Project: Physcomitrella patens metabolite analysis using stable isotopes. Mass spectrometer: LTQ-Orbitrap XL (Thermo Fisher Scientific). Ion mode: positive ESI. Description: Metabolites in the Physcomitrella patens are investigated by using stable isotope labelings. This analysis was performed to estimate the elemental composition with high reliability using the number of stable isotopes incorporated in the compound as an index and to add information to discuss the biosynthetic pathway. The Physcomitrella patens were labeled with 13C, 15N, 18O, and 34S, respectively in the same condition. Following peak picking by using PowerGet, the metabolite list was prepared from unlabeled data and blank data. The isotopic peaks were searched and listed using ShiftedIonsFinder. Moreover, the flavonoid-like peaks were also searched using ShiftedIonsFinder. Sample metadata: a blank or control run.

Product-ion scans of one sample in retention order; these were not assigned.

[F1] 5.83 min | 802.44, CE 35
[261.84,0.250]
[368.13,0.120]
[369.21,0.856]
[369.93,0.188]
[474.86,0.079]
[476.08,0.313]
[477.25,1.000]
[582.85,0.078]
[584.19,0.668]
[585.31,0.767]

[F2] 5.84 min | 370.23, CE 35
[278.13,0.133]
[325.13,0.232]
[328.33,0.111]
[329.01,1.000]
[331.89,0.081]
[337.98,0.096]
[351.99,0.543]
[354.91,0.146]
[355.81,0.115]
[370.34,0.077]

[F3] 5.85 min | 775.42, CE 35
[603.24,0.230]
[606.53,0.895]
[631.91,1.000]
[686.65,0.353]
[729.90,0.888]
[757.63,0.209]
[759.64,0.397]

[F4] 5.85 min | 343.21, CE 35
[261.77,0.251]
[296.88,0.287]
[297.76,0.161]
[298.39,0.100]
[301.81,0.349]
[319.84,0.122]
[325.08,1.000]
[326.00,0.069]
[327.07,0.184]
[327.78,0.068]

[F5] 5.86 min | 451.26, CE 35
[370.83,0.564]
[404.88,0.698]
[406.22,0.668]
[409.31,0.380]
[410.01,1.000]
[410.87,0.374]
[414.61,0.356]
[426.45,0.237]
[432.81,0.694]
[435.93,0.708]

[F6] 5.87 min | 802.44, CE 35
[261.64,0.407]
[368.30,0.187]
[368.91,0.289]
[369.58,0.901]
[476.11,0.313]
[476.91,0.620]
[477.67,0.557]
[583.45,0.239]
[584.21,0.311]
[585.19,1.000]

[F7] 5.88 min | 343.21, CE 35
[234.99,0.124]
[249.55,0.117]
[296.93,0.127]
[301.82,0.351]
[303.08,0.133]
[319.75,0.137]
[325.04,1.000]
[326.03,0.134]
[327.26,0.210]
[328.91,0.378]

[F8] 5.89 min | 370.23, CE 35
[310.11,0.112]
[324.18,0.230]
[325.22,0.663]
[327.57,0.172]
[329.03,1.000]
[330.98,0.102]
[346.64,0.280]
[351.81,0.365]
[353.02,0.312]
[355.05,0.073]

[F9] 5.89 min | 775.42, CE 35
[648.94,1.000]

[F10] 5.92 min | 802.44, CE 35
[261.70,0.392]
[368.91,0.514]
[369.67,0.834]
[475.77,0.327]
[476.89,1.000]
[477.61,0.578]
[583.00,0.156]
[583.91,0.334]
[584.55,0.677]
[585.22,0.736]

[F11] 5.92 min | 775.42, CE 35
[475.76,0.427]
[592.77,1.000]
[739.08,0.407]
[756.92,0.957]

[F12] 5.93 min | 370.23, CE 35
[216.02,0.103]
[262.15,0.129]
[283.13,0.122]
[324.88,0.424]
[327.14,0.194]
[328.90,1.000]
[351.96,0.247]
[352.94,0.471]
[354.16,0.164]
[354.84,0.182]
